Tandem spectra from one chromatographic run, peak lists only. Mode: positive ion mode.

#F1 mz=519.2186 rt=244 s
98.0602(0.12)
129.1004(0.12)
199.0157(0.13)
217.0161(0.12)
234.1255(0.13)
240.8363(0.13)
244.1341(0.14)
298.1538(0.13)
343.1885(1.00)
344.1897(0.27)
483.9459(0.22)
498.4694(0.14)
498.5131(0.15)
519.2192(0.54)

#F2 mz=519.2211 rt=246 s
110.0705(0.14)
199.0207(0.43)
221.0596(0.14)
288.1213(0.14)
327.1100(0.14)
343.1870(1.00)
344.1900(0.18)
414.1248(0.13)
443.2080(0.13)
456.6864(0.14)
463.1410(0.12)
498.4833(0.18)
507.5009(0.27)
519.2217(0.63)

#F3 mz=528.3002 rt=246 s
110.0714(0.22)
135.0718(0.19)
156.1046(0.18)
217.0762(0.18)
255.2142(0.36)
264.1919(0.18)
290.8336(0.19)
323.1076(0.18)
412.3074(0.18)
430.3350(0.56)
466.6936(0.17)
508.2816(0.22)
510.2913(0.56)
528.2925(1.00)

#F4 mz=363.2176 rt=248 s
143.1071(0.17)
147.0790(0.15)
159.0762(0.27)
185.1341(0.21)
199.1017(0.17)
236.1576(0.18)
244.0689(0.18)
283.1112(0.18)
285.1827(0.37)
296.0690(0.28)
323.1783(0.18)
327.1790(0.22)
329.1073(0.20)
363.2163(1.00)

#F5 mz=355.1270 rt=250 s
119.0803(0.15)
135.1189(0.12)
211.0297(0.27)
237.0984(0.13)
253.0426(0.14)
253.0624(0.17)
262.0866(0.15)
269.0708(0.16)
279.1095(0.25)
317.1438(0.15)
323.1022(1.00)
353.1946(0.21)
353.2534(0.14)
355.1301(0.74)

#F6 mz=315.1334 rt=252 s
123.1209(0.28)
197.0725(0.23)
199.1218(0.23)
212.0936(0.22)
213.1041(0.24)
227.1197(0.48)
255.1136(0.67)
269.1307(0.66)
270.1184(0.21)
272.1161(0.36)
287.1431(0.80)
288.1407(0.20)
297.1253(1.00)
315.1370(0.50)

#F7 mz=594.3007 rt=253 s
86.0959(0.42)
143.1225(0.12)
155.0795(0.16)
197.1300(0.15)
209.1266(0.12)
231.0969(1.00)
232.1080(0.10)
233.1029(0.10)
310.1364(0.48)
367.2309(0.17)
381.2049(0.11)
395.2363(0.14)
409.2049(0.12)
563.2781(0.30)

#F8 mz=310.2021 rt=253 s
85.0275(0.71)
121.1065(0.24)
122.1099(0.20)
123.0408(0.22)
147.9832(0.15)
157.0444(0.21)
206.0294(0.16)
206.0746(0.16)
229.0390(0.24)
235.0221(0.17)
252.1357(0.25)
268.8515(0.15)
283.1406(0.15)
310.1974(1.00)

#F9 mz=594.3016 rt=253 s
86.0952(0.15)
155.0824(0.19)
184.0750(0.13)
225.1208(0.11)
231.0981(1.00)
232.1008(0.18)
310.1418(0.26)
367.2312(0.27)
395.2303(0.10)
409.2012(0.18)
464.2131(0.20)
535.2815(0.12)
563.2849(0.33)
564.2894(0.12)

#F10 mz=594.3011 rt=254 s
86.0971(0.42)
155.0823(0.10)
231.0981(1.00)
232.1012(0.12)
310.1392(0.11)
367.1638(0.06)
367.2339(0.28)
368.2370(0.10)
395.2322(0.16)
409.2123(0.11)
418.2107(0.08)
464.2134(0.06)
563.2831(0.30)
564.2875(0.22)

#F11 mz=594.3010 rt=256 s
86.0969(0.49)
143.1187(0.12)
213.0841(0.10)
225.1192(0.10)
231.0977(1.00)
232.1054(0.09)
252.1360(0.09)
310.1390(0.21)
367.2362(0.26)
395.2248(0.21)
409.2091(0.18)
418.2119(0.18)
464.2151(0.11)
563.2812(0.18)

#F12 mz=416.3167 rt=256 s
181.0894(0.07)
191.0914(0.04)
192.0816(0.04)
204.1721(0.04)
223.9061(0.04)
257.1307(0.05)
285.0399(0.05)
299.0950(0.05)
299.1371(0.47)
300.1433(0.11)
340.2264(0.04)
376.0987(0.05)
408.3819(0.05)
416.3157(1.00)

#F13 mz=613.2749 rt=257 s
86.0982(0.33)
104.1083(0.36)
129.0998(0.17)
184.0757(0.49)
185.0955(0.14)
231.1012(0.17)
297.1674(0.16)
299.1296(0.14)
412.7003(0.18)
434.1942(0.23)
448.7010(0.20)
593.3502(0.17)
610.3317(0.44)
613.2706(1.00)

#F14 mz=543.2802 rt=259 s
129.1017(0.30)
141.0220(0.39)
149.1349(0.26)
161.0929(0.23)
177.0378(0.24)
187.1079(0.50)
253.1987(0.29)
271.2066(0.46)
313.2177(0.36)
329.2098(0.62)
331.2248(0.79)
332.2336(0.21)
347.2225(1.00)
365.2288(0.81)

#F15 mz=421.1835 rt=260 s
84.0524(0.07)
108.0440(0.08)
149.0950(0.08)
191.0219(0.07)
205.1351(0.08)
216.0194(0.12)
261.0688(0.09)
267.0714(0.07)
287.1411(0.08)
309.0744(0.09)
377.3954(0.09)
385.1610(0.08)
400.9577(0.07)
421.1811(1.00)

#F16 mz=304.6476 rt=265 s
86.0944(0.74)
95.0866(0.47)
104.1088(0.92)
124.9977(0.94)
129.0527(0.46)
137.0115(0.88)
140.0005(0.46)
173.0951(0.47)
184.0745(1.00)
191.1215(0.53)
200.0709(0.69)
216.1792(0.49)
245.0331(0.53)
258.0369(0.47)

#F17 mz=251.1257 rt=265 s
85.0278(0.06)
100.9909(0.11)
102.9689(0.13)
121.0663(0.11)
122.1036(0.10)
123.0412(0.12)
175.9776(0.12)
190.9394(0.06)
193.0086(0.17)
214.0245(0.12)
225.9781(0.07)
243.0506(0.17)
247.1092(0.15)
251.1251(1.00)

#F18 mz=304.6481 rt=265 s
77.0396(0.69)
86.0960(1.00)
104.1073(0.96)
124.0319(0.61)
133.0576(0.57)
141.0537(0.58)
211.0621(0.77)
239.1087(0.57)
253.0765(0.57)
275.1093(0.64)
281.0251(0.62)
287.1198(0.80)
289.1941(0.54)
295.1224(0.53)

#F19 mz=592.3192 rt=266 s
84.0801(0.16)
86.0938(0.25)
104.1079(0.54)
120.0804(0.22)
153.0955(0.17)
184.0725(1.00)
344.0074(0.15)
362.8473(0.15)
371.1535(0.24)
409.2542(0.42)
485.2895(0.15)
533.2407(0.57)
534.2526(0.24)
592.3192(0.96)

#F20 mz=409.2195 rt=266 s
131.0858(0.27)
179.0750(0.14)
183.0479(0.12)
206.9864(0.14)
227.0588(0.14)
239.0454(0.14)
255.0725(0.12)
263.0418(0.13)
271.1696(0.12)
277.0874(0.12)
310.0584(0.12)
370.8297(0.11)
407.2020(0.20)
409.2224(1.00)

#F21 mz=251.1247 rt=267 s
83.0233(0.08)
95.0173(0.10)
130.0880(0.10)
130.9843(0.09)
132.0871(0.08)
145.1022(0.09)
152.0389(0.08)
154.9827(0.10)
161.0560(0.09)
165.0540(0.10)
178.0771(0.09)
179.1152(0.12)
215.1027(0.20)
251.1242(1.00)

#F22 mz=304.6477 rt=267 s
86.0945(0.62)
121.0700(0.64)
123.0445(0.84)
128.0629(0.56)
164.9443(0.45)
173.1321(0.43)
181.9943(0.44)
184.0683(1.00)
240.1057(0.63)
243.1160(0.43)
257.1120(0.51)
278.1314(0.52)
296.1471(0.74)
301.0750(0.43)

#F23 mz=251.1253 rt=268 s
85.0267(0.09)
106.0354(0.06)
115.0122(0.11)
133.1055(0.12)
137.0577(0.13)
139.0030(0.07)
163.1247(0.07)
167.1101(0.11)
177.0682(0.09)
195.0865(0.08)
209.0814(0.07)
226.0193(0.07)
229.0918(0.09)
251.1255(1.00)

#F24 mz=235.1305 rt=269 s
129.9896(0.18)
144.0459(0.19)
148.9930(0.16)
169.0952(0.16)
176.0002(0.18)
176.9779(0.14)
177.0544(0.17)
181.0540(0.15)
184.0780(0.15)
185.0661(0.16)
187.0613(0.17)
188.9962(0.17)
225.0893(0.17)
235.1325(1.00)

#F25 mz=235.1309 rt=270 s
135.1172(0.15)
146.1032(0.11)
147.0469(0.13)
159.1150(0.15)
168.0352(0.11)
173.0172(0.11)
177.9487(0.11)
181.0271(0.11)
183.1123(0.12)
189.0584(0.13)
191.0866(0.13)
196.9945(0.16)
220.1764(0.13)
235.1325(1.00)

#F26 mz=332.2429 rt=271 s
85.0274(0.46)
104.1054(0.20)
119.0923(0.18)
139.8890(0.19)
149.0609(0.31)
190.1235(0.19)
204.1252(0.20)
215.0639(0.20)
258.9831(0.18)
273.1037(0.29)
282.0965(0.18)
287.1961(0.17)
303.0929(0.22)
332.2395(1.00)

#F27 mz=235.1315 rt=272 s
81.0652(0.14)
106.8868(0.19)
114.0652(0.21)
133.0999(0.13)
147.1180(0.17)
167.0034(0.14)
183.0887(0.14)
189.0596(0.28)
193.0469(0.12)
200.1025(0.18)
207.0468(0.13)
209.0178(0.12)
212.0933(0.15)
235.1286(1.00)

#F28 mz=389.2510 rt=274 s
111.0810(0.06)
121.0254(0.05)
143.0736(0.07)
189.0900(0.06)
201.1306(0.06)
217.0835(0.05)
220.0161(0.07)
233.9886(0.07)
245.1513(0.07)
260.1511(0.09)
313.3108(0.05)
345.1119(0.06)
353.1617(0.06)
389.2502(1.00)

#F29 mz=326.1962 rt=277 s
85.0279(0.41)
146.0623(0.20)
162.9664(0.17)
165.0896(0.45)
183.0960(0.61)
188.0714(0.29)
197.0472(0.17)
204.0362(0.20)
216.1310(0.21)
267.1243(0.51)
275.7900(0.17)
307.2263(0.17)
324.1568(0.19)
326.1943(1.00)

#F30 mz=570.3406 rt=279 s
104.1082(0.44)
125.0028(0.12)
181.0277(0.13)
184.0731(1.00)
185.0712(0.12)
230.9862(0.10)
274.9690(0.11)
354.1900(0.10)
510.2926(0.16)
511.3000(0.17)
535.3214(0.11)
553.3278(0.10)
568.2951(0.15)
570.3367(0.67)

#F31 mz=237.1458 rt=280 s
134.0668(0.13)
137.1065(0.12)
142.1222(1.00)
145.1021(0.11)
151.0770(0.15)
162.0479(0.10)
163.1016(0.15)
165.0901(0.11)
178.1256(0.11)
180.0612(0.12)
181.0747(0.14)
183.0855(0.10)
199.0449(0.12)
237.1427(0.23)

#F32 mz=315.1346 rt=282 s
149.0607(0.17)
169.0866(0.26)
225.0381(0.17)
281.0972(0.16)
281.1428(0.19)
282.1053(0.18)
287.1339(0.19)
288.1518(0.17)
297.1124(0.20)
297.1464(0.17)
299.1289(0.18)
308.1260(0.17)
313.1980(0.15)
315.1314(1.00)

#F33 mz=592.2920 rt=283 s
104.1078(0.31)
120.9585(0.14)
125.0003(0.23)
129.1051(0.09)
136.9188(0.10)
147.1173(0.09)
184.0748(0.95)
258.1113(0.09)
375.1697(0.09)
489.1832(0.12)
532.2731(0.43)
533.2688(0.18)
590.3149(0.11)
592.2986(1.00)

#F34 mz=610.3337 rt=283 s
86.0970(0.48)
104.1056(0.44)
129.1029(0.29)
184.0730(1.00)
215.1434(0.25)
237.0857(0.23)
260.1215(0.21)
318.1478(0.19)
337.0015(0.27)
489.1848(0.24)
581.1387(0.19)
608.2770(0.27)
608.3146(0.30)
610.3315(0.42)

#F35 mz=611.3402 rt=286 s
104.1065(0.50)
182.0631(0.17)
184.0756(1.00)
213.0926(0.16)
216.1526(0.20)
253.1117(0.18)
258.1074(0.29)
296.1572(0.18)
317.1467(0.16)
324.1159(0.16)
326.2620(0.19)
366.1206(0.17)
590.3100(0.17)
608.3233(0.37)

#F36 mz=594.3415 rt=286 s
84.0797(0.09)
104.1067(0.22)
184.0736(1.00)
185.0755(0.21)
421.3091(0.20)
489.1909(0.16)
490.1866(0.12)
556.3025(0.11)
574.3053(0.35)
576.3360(0.20)
577.3426(0.21)
591.3056(0.16)
592.3203(0.64)
594.3457(0.63)

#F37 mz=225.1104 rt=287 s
86.0025(0.12)
95.0838(0.15)
110.0250(0.17)
140.9883(0.14)
143.9341(0.11)
164.0759(0.16)
175.1143(0.14)
191.0947(0.20)
196.1777(0.14)
201.1054(0.12)
203.0022(0.13)
210.1021(0.17)
211.0988(0.17)
225.1144(1.00)

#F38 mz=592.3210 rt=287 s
104.1066(0.35)
119.0829(0.09)
125.0007(0.08)
154.9314(0.08)
173.0935(0.08)
184.0731(1.00)
185.0711(0.12)
258.1093(0.07)
489.1731(0.11)
546.3237(0.09)
574.3071(0.13)
589.4850(0.07)
590.3025(0.12)
592.3295(0.28)

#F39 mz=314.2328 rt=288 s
85.0266(0.41)
86.0332(0.27)
107.0899(0.27)
151.0747(0.56)
184.0726(0.26)
207.0377(0.28)
213.1068(0.21)
253.1801(0.23)
255.1145(0.23)
255.1615(0.25)
270.0797(0.27)
283.1067(0.22)
312.1957(0.34)
314.2362(1.00)

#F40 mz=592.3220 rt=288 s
86.0987(0.10)
104.1063(0.44)
184.0725(1.00)
185.0816(0.11)
344.1572(0.06)
453.1879(0.06)
476.2346(0.09)
531.9749(0.07)
546.3253(0.11)
574.3088(0.10)
576.3287(0.13)
589.3321(0.08)
590.2985(0.11)
592.3210(0.19)

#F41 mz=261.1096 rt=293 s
83.0261(0.14)
83.0492(0.12)
124.0817(0.10)
135.1180(0.11)
157.0634(0.10)
161.1366(0.10)
184.1089(0.14)
185.8665(0.10)
192.1123(0.13)
205.1226(0.13)
209.0379(0.14)
242.1489(0.11)
243.0352(0.12)
261.1119(1.00)

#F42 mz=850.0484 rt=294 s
86.0951(0.11)
129.1022(0.21)
183.1516(0.15)
195.1154(0.12)
215.1401(0.16)
217.1322(0.23)
245.1250(0.11)
255.1486(0.13)
269.1523(0.10)
324.1524(0.13)
801.1429(0.12)
808.0068(1.00)
809.0139(0.17)
818.4023(0.11)

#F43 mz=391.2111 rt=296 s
79.0543(0.21)
85.0665(0.15)
105.0716(0.17)
159.1579(0.12)
177.0950(0.12)
184.0699(0.16)
207.1033(0.16)
209.1147(0.18)
221.0795(0.13)
317.8804(0.14)
331.6955(0.13)
338.2183(0.15)
389.1912(0.16)
391.2118(1.00)

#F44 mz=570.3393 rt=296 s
86.0954(0.16)
104.1076(0.46)
181.0775(0.11)
184.0744(1.00)
221.1407(0.13)
258.1758(0.12)
389.1223(0.12)
414.9910(0.11)
415.7110(0.14)
440.2210(0.12)
468.1031(0.11)
538.2886(0.12)
556.3060(0.13)
570.3390(0.60)

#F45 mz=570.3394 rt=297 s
86.0955(0.24)
87.0439(0.28)
89.0603(0.18)
104.1100(0.24)
105.1115(0.14)
144.0741(0.14)
184.0743(1.00)
215.1227(0.14)
251.0418(0.14)
359.2613(0.15)
430.7963(0.14)
526.5056(0.20)
568.3117(0.16)
570.3383(0.66)

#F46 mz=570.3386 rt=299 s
86.0953(0.23)
104.1062(0.21)
105.1065(0.13)
123.0423(0.15)
155.0807(0.12)
182.0827(0.14)
184.0736(1.00)
329.1118(0.18)
335.1217(0.13)
340.1152(0.14)
412.2032(0.13)
452.2477(0.16)
456.8867(0.13)
516.3108(0.17)

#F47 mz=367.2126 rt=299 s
111.0426(0.25)
135.1170(0.45)
137.0577(0.21)
171.0679(0.20)
175.1079(0.23)
181.1202(0.30)
197.0950(0.21)
249.1016(0.21)
272.1518(0.23)
289.1752(0.24)
309.1861(0.22)
349.1937(0.24)
365.1908(0.28)
367.2094(1.00)

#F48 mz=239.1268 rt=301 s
97.1031(0.09)
105.0325(1.00)
106.0448(0.10)
107.0848(0.07)
111.0470(0.10)
123.0454(0.10)
123.0799(0.09)
149.0949(0.10)
163.0757(0.96)
195.1040(0.10)
207.1066(0.10)
211.9417(0.07)
221.1208(0.08)
236.1044(0.11)

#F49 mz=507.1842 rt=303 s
136.9221(0.21)
190.9540(0.25)
211.9314(0.23)
229.9421(0.24)
317.2497(0.22)
343.1362(0.37)
377.1640(0.25)
425.1317(0.28)
441.1090(0.28)
443.1427(1.00)
444.1467(0.38)
445.1371(0.22)
459.1166(0.25)
484.1652(0.36)

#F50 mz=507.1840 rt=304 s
154.9347(0.18)
211.9314(0.28)
213.9722(0.29)
328.1843(0.18)
331.1870(0.26)
333.1985(0.17)
343.1354(0.26)
407.1277(0.19)
441.0982(0.18)
443.1400(1.00)
444.1513(0.24)
464.1186(0.20)
484.1627(0.17)
505.2035(0.19)

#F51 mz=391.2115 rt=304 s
85.0252(0.88)
110.0714(0.90)
132.0906(0.93)
137.0557(0.57)
141.0632(1.00)
149.0273(0.75)
155.0856(0.78)
161.0952(0.84)
195.0953(0.58)
207.1074(0.74)
211.0745(0.86)
311.2012(0.69)
337.2243(0.57)
359.1153(0.59)

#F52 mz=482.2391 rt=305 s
81.0259(0.06)
133.0769(0.05)
143.0952(0.05)
151.0777(0.13)
184.0745(0.07)
261.1116(0.07)
271.2025(0.07)
277.0389(0.05)
289.1763(0.07)
300.1617(0.06)
306.2076(1.00)
307.2127(0.28)
402.1630(0.08)
479.2420(0.06)

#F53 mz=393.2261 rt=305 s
79.0536(0.08)
126.1284(0.08)
139.0768(0.11)
141.0925(0.10)
145.0745(0.08)
151.1149(0.09)
152.0700(0.12)
152.1141(0.08)
221.1355(0.08)
273.0204(0.08)
275.1179(0.08)
375.2174(0.09)
391.2128(0.19)
393.2298(1.00)

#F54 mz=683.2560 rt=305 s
190.0872(0.51)
200.1494(0.33)
207.1061(0.28)
215.1152(0.29)
231.1106(0.31)
269.0917(0.37)
271.2119(0.29)
333.1450(0.30)
511.1918(0.37)
529.2145(1.00)
530.2138(0.36)
547.2115(0.42)
587.2014(0.31)
683.2534(0.36)

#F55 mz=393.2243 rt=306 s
85.0271(0.06)
106.0719(0.07)
115.0513(0.09)
133.0921(0.07)
147.0813(0.07)
147.1164(0.13)
175.0659(0.07)
181.0907(0.08)
194.9729(0.07)
207.1400(0.08)
373.1958(0.11)
375.2129(0.14)
391.2110(0.13)
393.2285(1.00)

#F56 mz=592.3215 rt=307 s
86.0946(0.09)
104.1077(0.21)
125.0003(0.10)
184.0729(1.00)
425.1229(0.05)
432.2101(0.05)
443.1439(0.09)
554.2802(0.07)
557.3099(0.07)
574.3137(0.18)
575.3116(0.06)
590.2295(0.07)
590.3116(0.27)
592.3270(0.64)

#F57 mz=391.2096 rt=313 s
97.0665(0.08)
149.0445(0.12)
157.1028(0.09)
169.0450(0.10)
181.0854(0.09)
205.0825(0.07)
221.1143(0.11)
235.0652(0.08)
283.1772(0.07)
293.1918(0.09)
355.1807(0.12)
366.7225(0.07)
371.2564(0.11)
391.2124(1.00)

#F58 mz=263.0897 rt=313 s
107.0339(0.09)
110.0669(0.11)
136.0767(0.09)
137.0910(0.10)
143.0630(0.08)
171.1186(0.10)
174.0266(0.14)
201.1673(0.08)
203.1030(0.14)
214.2184(0.10)
218.1053(0.11)
221.1587(0.09)
239.1074(0.09)
263.0876(1.00)

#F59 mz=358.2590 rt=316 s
79.0548(0.09)
81.0719(0.15)
83.0497(0.12)
85.0291(0.10)
131.0853(0.12)
137.1316(0.09)
138.1357(0.12)
147.0810(0.11)
155.1440(0.14)
165.9981(0.09)
209.1316(0.15)
213.1284(0.12)
239.1414(0.09)
358.2632(1.00)

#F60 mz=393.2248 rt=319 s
77.0381(0.05)
99.0800(0.06)
109.0622(0.05)
117.0678(0.06)
153.0563(0.05)
163.0730(0.05)
177.0962(0.05)
178.1196(0.05)
195.0866(0.05)
233.0036(0.05)
239.1455(0.05)
253.1165(0.08)
391.2061(0.11)
393.2248(1.00)

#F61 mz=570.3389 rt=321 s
104.1071(0.20)
124.9972(0.14)
146.9824(0.09)
154.9325(0.08)
184.0741(1.00)
412.2152(0.08)
448.2063(0.09)
503.1591(0.09)
521.9677(0.08)
528.2271(0.10)
552.3303(0.15)
567.2530(0.10)
568.3123(0.09)
570.3344(0.40)

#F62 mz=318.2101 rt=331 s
87.0467(0.13)
94.0321(1.00)
105.0637(0.11)
109.1006(0.23)
136.1172(0.15)
145.0661(0.15)
148.0041(0.11)
157.0619(0.12)
165.1653(0.16)
227.1326(0.20)
260.1832(0.12)
289.8280(0.16)
309.0501(0.12)
318.2132(0.31)

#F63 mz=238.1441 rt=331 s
80.0262(0.06)
101.0584(0.05)
136.1116(0.19)
137.0985(0.06)
148.0751(0.12)
150.0922(0.04)
172.9889(0.05)
178.1226(0.83)
179.1286(0.13)
180.1256(0.04)
182.0794(0.05)
195.1427(0.08)
205.1046(0.06)
238.1466(1.00)

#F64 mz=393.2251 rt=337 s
81.0723(0.18)
118.0787(0.18)
145.1018(0.21)
149.0191(0.18)
149.0975(0.27)
170.0784(0.21)
175.1485(0.18)
221.1150(0.20)
230.0087(0.23)
255.2228(0.19)
299.1990(0.25)
335.0799(0.18)
391.2201(0.28)
393.2223(1.00)

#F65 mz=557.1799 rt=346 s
93.1239(0.04)
124.9992(0.06)
126.0562(0.05)
184.0736(0.57)
201.0441(0.13)
231.1736(0.05)
279.0935(1.00)
280.0979(0.27)
281.1045(0.04)
373.1707(0.05)
409.1835(0.06)
540.3243(0.04)
541.2678(0.05)
541.3147(0.05)

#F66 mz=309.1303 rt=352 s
86.0997(0.05)
104.1054(0.06)
115.0387(0.06)
154.0921(0.05)
176.0509(0.06)
247.1289(0.11)
251.1026(0.05)
257.1590(0.07)
258.1133(0.06)
276.1655(0.05)
300.1483(0.07)
303.2730(0.06)
307.1795(0.06)
309.1296(1.00)

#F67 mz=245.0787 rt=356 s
96.0841(0.06)
115.0560(0.07)
123.1166(0.07)
123.9708(0.08)
139.0733(0.06)
139.9847(0.07)
155.9840(0.07)
165.0473(0.06)
172.0658(0.09)
181.1399(0.07)
182.9735(0.07)
202.9376(0.06)
212.1091(0.06)
245.0803(1.00)

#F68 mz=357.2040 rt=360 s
91.0528(0.24)
119.0860(0.29)
123.1119(0.18)
147.0826(0.29)
161.0568(0.16)
167.1105(0.17)
191.0964(0.30)
199.1548(0.19)
231.1639(0.18)
235.1231(0.18)
263.1770(0.18)
275.1408(0.17)
339.1871(0.32)
357.2000(1.00)

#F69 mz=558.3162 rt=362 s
146.9812(0.36)
184.0722(0.61)
375.2539(0.45)
376.2513(0.28)
377.2596(0.19)
499.2469(0.39)
500.2467(0.26)
540.3144(0.39)
542.3130(0.15)
555.3209(0.20)
555.7944(0.21)
555.8229(0.16)
556.3115(0.17)
558.3207(1.00)

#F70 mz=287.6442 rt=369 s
79.0562(0.25)
86.0965(0.52)
104.1078(0.90)
112.9923(0.37)
118.9209(0.56)
136.9294(0.45)
149.1018(0.24)
162.9480(0.59)
184.0733(1.00)
186.1446(0.26)
216.9811(0.30)
240.1016(0.79)
247.0975(0.31)
258.0470(0.34)

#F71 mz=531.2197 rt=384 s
86.0962(0.04)
87.1009(0.02)
104.1069(0.48)
105.1084(0.03)
124.9997(0.12)
166.0626(0.02)
184.0733(1.00)
185.0754(0.04)
309.1836(0.03)
355.1902(0.10)
516.3041(0.03)
531.2208(0.30)

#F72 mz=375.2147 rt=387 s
107.0847(0.07)
121.0647(0.10)
133.1022(0.07)
135.1222(0.06)
169.0998(0.05)
171.1181(0.05)
245.2309(0.06)
249.1656(0.05)
260.2322(0.10)
262.2521(1.00)
280.2525(0.05)
357.1986(0.06)
360.2262(0.12)
375.2174(0.91)

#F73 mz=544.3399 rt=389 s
104.1049(0.14)
141.0107(0.12)
151.1102(0.22)
184.0728(1.00)
275.1736(0.15)
309.2207(0.13)
383.2610(0.22)
385.2823(0.15)
443.4976(0.13)
481.2404(0.17)
507.5104(0.13)
524.2706(0.21)
542.3152(0.16)
544.3445(0.79)

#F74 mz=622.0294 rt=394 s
225.9309(0.04)
227.9270(0.05)
229.9186(0.03)
245.9395(0.02)
247.9339(0.02)
267.9430(0.02)
274.9303(0.02)
393.9760(0.04)
413.9745(0.03)
415.9676(0.02)
455.9905(0.02)
477.9908(0.03)
540.0066(0.12)
622.0291(1.00)

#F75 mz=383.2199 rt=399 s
79.0579(0.06)
93.0709(0.07)
119.0912(0.08)
133.0319(0.06)
139.0798(0.07)
193.0845(0.08)
198.9680(0.07)
209.1116(0.07)
256.1727(0.06)
257.8800(0.07)
344.1529(0.07)
365.2056(0.41)
381.2040(0.17)
383.2221(1.00)

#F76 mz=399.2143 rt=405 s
111.0789(0.14)
117.0719(0.07)
127.0050(0.08)
133.0986(0.08)
136.1220(0.08)
139.1159(0.09)
141.0780(0.11)
184.0737(0.09)
253.2789(0.12)
311.2025(0.10)
339.7487(0.07)
347.6514(0.07)
380.3633(0.08)
399.2135(1.00)

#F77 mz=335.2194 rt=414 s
79.0551(0.07)
99.0799(0.06)
113.0635(0.04)
113.0912(0.04)
121.0634(0.07)
177.0767(0.04)
203.1096(0.06)
206.0705(0.04)
255.1698(0.04)
315.1937(0.07)
316.2155(0.04)
317.2511(0.04)
333.2045(0.11)
335.2174(1.00)

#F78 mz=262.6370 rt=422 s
79.0527(0.80)
85.0196(1.00)
115.0360(0.80)
143.0884(0.83)
151.0235(0.87)
151.0737(0.85)
155.0640(0.87)
161.1322(0.85)
189.0942(0.80)
196.9233(0.98)
205.9730(0.78)
220.1085(0.85)
221.0368(0.87)
244.0219(0.89)

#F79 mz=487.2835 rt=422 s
86.0950(0.12)
104.1078(1.00)
105.1096(0.20)
146.9799(0.25)
147.0606(0.07)
162.9459(0.13)
203.0457(0.08)
285.2418(0.22)
286.2451(0.07)
431.2173(0.84)
432.2158(0.14)
450.2947(0.06)
458.2523(0.06)
487.2816(0.65)

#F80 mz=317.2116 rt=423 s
99.0792(0.38)
109.1007(0.43)
128.0608(0.31)
131.0882(0.43)
133.0641(0.30)
134.1033(0.29)
137.0612(0.32)
149.0611(0.44)
167.0698(0.36)
187.1523(0.38)
203.1786(0.44)
251.1713(0.33)
299.1985(0.30)
317.2141(1.00)

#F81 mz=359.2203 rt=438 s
109.0666(0.13)
115.0759(0.15)
119.0847(0.19)
141.0675(0.11)
145.0647(0.12)
163.0737(0.12)
173.1312(0.22)
175.1121(0.16)
179.0847(0.14)
189.0701(0.12)
307.2082(0.13)
325.2182(0.24)
340.2415(0.14)
359.2196(1.00)

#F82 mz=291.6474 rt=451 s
86.0947(0.16)
104.1050(0.15)
112.9915(0.12)
154.9409(0.08)
161.0962(0.16)
162.9490(0.10)
184.0734(0.31)
185.0776(0.10)
203.1036(0.15)
210.9687(0.10)
233.1560(0.25)
241.1067(0.18)
249.1860(1.00)
250.1894(0.23)

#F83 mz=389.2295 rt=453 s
95.0888(0.04)
99.0823(0.05)
135.0435(0.03)
141.0504(0.03)
155.0681(0.03)
184.0724(0.07)
187.1518(0.04)
201.1271(0.04)
238.1275(0.04)
274.0982(0.04)
329.2013(0.03)
365.2433(0.04)
387.2127(0.15)
389.2325(1.00)

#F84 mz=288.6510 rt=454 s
86.0952(0.29)
104.1065(0.67)
125.0006(0.47)
130.9966(0.24)
136.9310(0.27)
148.9791(0.24)
157.0170(0.31)
184.0727(1.00)
224.1049(0.22)
237.9923(0.42)
240.1005(0.53)
241.1042(0.37)
256.0158(0.50)
274.0122(0.22)

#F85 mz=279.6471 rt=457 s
81.0685(0.19)
86.0977(0.19)
104.1063(0.43)
112.9910(0.51)
118.9196(0.18)
124.9999(0.33)
154.9423(0.16)
162.9455(0.27)
180.9557(0.34)
184.0738(1.00)
192.9587(0.15)
210.9669(0.16)
240.1034(0.15)
271.1437(0.19)

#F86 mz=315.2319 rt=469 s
115.0537(0.12)
117.0704(0.19)
129.0711(0.11)
131.0846(0.23)
143.0849(0.13)
157.1006(0.27)
184.0730(0.13)
187.1548(0.15)
199.1138(0.11)
241.1967(0.20)
265.1940(0.12)
283.1990(0.31)
312.0262(0.11)
315.2308(1.00)

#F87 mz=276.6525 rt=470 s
81.0699(0.52)
95.0824(0.38)
104.1056(0.58)
112.9910(0.82)
131.0004(0.45)
136.9312(0.25)
139.0303(0.35)
149.0322(0.25)
154.9404(0.28)
174.9472(0.25)
180.9537(0.61)
184.0731(1.00)
268.1527(0.39)
270.7727(0.26)

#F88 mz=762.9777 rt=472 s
104.1068(1.00)
105.1109(0.05)
162.9449(0.08)
184.0737(0.19)
313.2739(0.07)
334.9589(0.04)
431.1835(0.03)
478.3267(0.11)
479.3318(0.04)
485.7724(0.05)
515.3094(0.07)
515.8153(0.05)
555.1787(0.03)
762.9791(0.51)

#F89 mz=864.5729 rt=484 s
104.1067(0.18)
146.9822(0.08)
184.0744(0.04)
339.2876(0.04)
485.2650(0.46)
486.2657(0.14)
487.2678(0.03)
544.3372(1.00)
545.3436(0.33)
546.3508(0.04)

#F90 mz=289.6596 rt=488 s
83.0854(0.42)
95.0849(0.42)
100.9666(0.23)
104.1078(0.76)
158.0376(0.25)
162.9466(0.52)
172.9943(0.27)
184.0739(0.98)
214.9378(0.24)
228.9810(0.27)
240.0988(1.00)
256.0023(0.50)
260.1537(0.27)
278.1646(0.34)

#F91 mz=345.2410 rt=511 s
79.0520(0.07)
81.0722(0.12)
119.0856(0.08)
129.0710(0.13)
133.1020(0.08)
142.0753(0.09)
147.0744(0.09)
157.0859(0.08)
157.1038(0.08)
184.0981(0.08)
325.2235(0.07)
327.2302(0.15)
327.2901(0.07)
345.2401(1.00)

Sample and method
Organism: Homo sapiens
Acquired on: maXis 4G
Preparation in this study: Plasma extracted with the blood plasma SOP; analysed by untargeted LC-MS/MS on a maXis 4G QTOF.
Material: blood plasma
Clinical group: healthy
Data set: Nobel twin study blood plasma
